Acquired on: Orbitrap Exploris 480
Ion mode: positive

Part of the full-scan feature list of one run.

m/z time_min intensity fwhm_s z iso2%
339.215 0.07 9.9e4 6 - -
338.306 0.14 2.3e5 5 - -
353.243 0.23 1.6e6 9 - -
377.322 0.23 1.1e6 9 - -
351.251 0.23 4.1e5 9 - -
385.309 0.23 3.0e5 9 - -
391.360 0.23 2.6e5 9 - -
351.213 0.23 2.2e5 9 - -
390.276 0.23 1.9e5 9 - -
359.232 0.23 1.8e5 9 - -
385.234 0.23 1.7e5 9 - -
371.100 0.24 4.4e5 9 - -
350.318 0.24 1.7e5 9 - -
386.275 0.24 1.5e5 9 - -
357.354 0.24 1.2e5 4 - -
353.295 0.25 1.7e6 9 - -
398.295 0.25 1.0e6 9 - -
374.363 0.25 7.9e5 9 1 -
354.337 0.25 5.7e5 9 - -
382.334 0.25 4.6e5 9 - -
367.122 0.25 4.3e5 9 - -
355.069 0.25 3.4e5 9 - -
361.195 0.25 3.3e5 9 - -
374.282 0.25 3.2e5 9 1 -
374.998 0.25 2.2e5 9 - -
399.326 0.25 1.2e5 7 - -
356.292 0.26 1.8e6 9 - -
371.357 0.26 9.3e5 9 - -
386.399 0.26 3.4e5 9 - -
397.329 0.26 3.0e5 9 - -
372.259 0.26 2.1e5 8 - -
381.491 0.26 2.0e5 6 - -
361.357 0.26 1.9e5 8 - -
363.157 0.26 1.8e5 9 - -
387.193 0.26 1.4e5 9 - -
379.248 0.26 1.3e5 9 - -
352.983 0.26 1.2e5 6 - -
356.275 0.27 1.0e6 9 - -
378.296 0.27 5.2e5 9 - -
350.243 0.27 4.8e5 9 - -
378.347 0.27 4.2e5 9 - -
373.004 0.27 2.5e5 9 - -
395.257 0.27 2.2e5 8 - -
366.976 0.27 1.9e5 9 - -
369.123 0.27 1.8e5 9 - -
370.266 0.27 1.3e5 9 - -
394.985 0.27 1.3e5 9 - -
361.235 0.27 1.3e5 9 - -
380.350 0.29 2.3e6 9 - -
391.230 0.29 6.1e5 9 1 -
371.314 0.29 5.1e5 9 - -
389.251 0.29 5.0e5 9 - -
381.246 0.29 4.3e5 9 - -
381.199 0.29 4.2e5 6 - -
363.310 0.29 3.8e5 9 - -
367.173 0.29 2.2e5 9 - -
352.233 0.29 1.6e5 8 - -
391.245 0.29 1.5e5 9 - -
359.204 0.29 1.5e5 9 - -
387.294 0.29 1.4e5 9 - -
359.218 0.29 1.3e5 9 - -
385.258 0.29 9.9e4 8 - -
379.282 0.30 5.6e6 9 - -
381.264 0.30 3.3e6 9 - -
353.237 0.30 2.5e6 9 - -
396.280 0.30 2.5e6 9 - -
381.271 0.30 2.4e6 9 - -
360.373 0.30 2.3e6 9 - -
390.297 0.30 1.6e6 9 1 -
357.299 0.30 1.4e6 9 - -
381.255 0.30 1.2e6 5 1 -
353.228 0.30 1.0e6 9 - -
363.199 0.30 4.7e5 9 - -
383.203 0.30 4.6e5 9 - -
355.152 0.30 4.4e5 9 - -
366.297 0.30 4.3e5 9 - -
367.209 0.30 4.1e5 9 - -
365.265 0.30 4.0e5 9 - -
393.319 0.30 3.7e5 9 - -
377.195 0.30 2.6e5 9 - -
391.317 0.30 2.2e5 9 - -
376.218 0.30 1.7e5 6 - -
355.132 0.30 1.6e5 5 - -
392.254 0.30 1.4e5 8 - -
359.279 0.30 1.3e5 9 - -
384.235 0.30 1.2e5 7 - -
377.301 0.31 1.9e6 9 - -
365.157 0.31 5.1e5 9 - -
393.259 0.31 4.0e5 9 - -
369.429 0.31 2.0e5 9 - -
362.222 0.31 1.9e5 5 - -
383.182 0.31 1.7e5 9 - -
358.986 0.31 1.5e5 9 - -
399.270 0.32 1.4e6 9 - -
372.243 0.32 1.1e6 9 1 -
383.330 0.32 4.5e5 9 - -
356.351 0.32 4.0e5 9 - -
385.346 0.32 2.1e5 9 - -
374.339 0.32 1.9e5 9 - -
351.178 0.32 1.8e5 9 - -
355.340 0.32 1.7e5 8 - -
365.229 0.32 1.4e5 8 - -
358.200 0.32 1.3e5 8 - -
354.372 0.32 1.3e5 4 - -
381.348 0.33 7.2e5 9 1 -
389.359 0.33 7.1e5 9 - -
369.336 0.33 6.6e5 9 - -
360.348 0.33 6.1e5 9 - -
353.321 0.33 4.4e5 9 - -
354.294 0.33 4.3e5 9 - -
369.263 0.33 3.6e5 9 - -
351.022 0.33 3.4e5 9 - -
350.304 0.33 3.0e5 9 - -
360.361 0.33 2.3e5 9 - -
397.368 0.33 1.3e5 8 - -
393.209 0.34 5.3e5 9 - -
353.310 0.34 4.4e5 9 - -
358.392 0.34 3.4e5 9 - -
351.001 0.34 2.5e5 9 - -
357.240 0.34 2.2e5 9 - -
393.339 0.34 2.2e5 9 - -
375.200 0.34 2.0e5 9 - -
379.299 0.34 1.9e5 9 - -
375.235 0.34 1.8e5 9 - -
357.277 0.34 1.5e5 9 - -
379.353 0.34 1.4e5 8 - -
396.260 0.34 1.4e5 9 - -
394.366 0.34 1.4e5 9 - -
375.174 0.34 1.3e5 9 - -
383.217 0.36 6.2e5 9 - -
381.355 0.36 5.8e5 9 - -
399.178 0.36 3.4e5 9 - -
363.176 0.36 3.0e5 9 - -
371.328 0.36 2.9e5 9 - -
368.248 0.36 2.4e5 9 - -
399.308 0.36 2.3e5 9 - -
374.326 0.36 2.2e5 9 - -
365.136 0.36 2.2e5 9 - -
395.332 0.36 1.7e5 9 - -
371.278 0.36 1.6e5 9 - -
356.068 0.36 1.2e5 4 - -
423.199 0.46 9.6e4 9 1 -
407.205 0.48 1.9e5 9 1 -
435.345 0.48 1.6e5 9 - -
442.326 0.48 1.3e5 9 - -
427.394 0.48 1.0e5 9 - -
409.293 0.49 4.6e5 9 - -
421.221 0.49 2.0e5 9 - -
423.064 0.49 1.4e5 9 - -
410.165 0.49 1.4e5 9 - -
415.271 0.49 1.1e5 9 - -
411.310 0.49 1.0e5 9 - -
441.209 0.49 9.2e4 9 - -
420.241 0.49 8.7e4 9 - -
407.301 0.50 7.7e5 9 - -
408.307 0.50 4.4e5 9 - -
422.324 0.50 2.4e5 9 - -
404.282 0.50 2.3e5 9 - -
449.360 0.50 1.3e5 9 - -
402.394 0.50 1.1e5 9 - -
407.225 0.50 1.1e5 9 - -
418.282 0.50 8.4e4 9 - -
440.382 0.50 8.2e4 9 - -
400.248 0.51 1.4e6 9 1 -
417.256 0.51 6.3e5 9 1 12
439.256 0.51 3.9e5 9 1 32
411.225 0.51 3.4e5 9 - -
447.294 0.51 2.8e5 9 1 13
411.348 0.51 2.4e5 9 1 -
421.241 0.51 1.9e5 9 1 -
406.203 0.51 1.8e5 9 - -
402.359 0.51 1.8e5 9 - -
401.342 0.51 1.7e5 9 - -
413.286 0.51 1.6e5 9 - -
440.207 0.51 1.3e5 9 - -
416.147 0.51 1.2e5 9 - -
407.337 0.51 1.2e5 9 - -
430.391 0.51 1.2e5 9 - -
412.255 0.51 1.1e5 9 - -
438.363 0.51 9.6e4 9 - -
404.310 0.51 9.4e4 9 - -
435.256 0.51 8.8e4 9 - -
414.215 0.52 1.2e7 9 1 -
441.298 0.52 2.4e6 9 - -
425.215 0.52 1.5e6 9 1 -
409.383 0.52 3.9e5 9 - -
419.239 0.52 3.2e5 9 - -
417.216 0.52 2.8e5 9 - -
425.361 0.52 2.6e5 9 1 12
428.400 0.52 2.4e5 9 - -
421.329 0.52 2.4e5 9 - -
437.232 0.52 2.4e5 9 - -
424.312 0.52 2.0e5 9 - -
443.333 0.52 1.9e5 9 - -
445.293 0.52 1.8e5 9 - -
430.244 0.52 1.8e5 9 - -
448.347 0.52 1.7e5 9 - -
442.416 0.52 1.6e5 9 - -
431.234 0.52 1.5e5 9 - -
403.243 0.52 1.4e5 9 - -
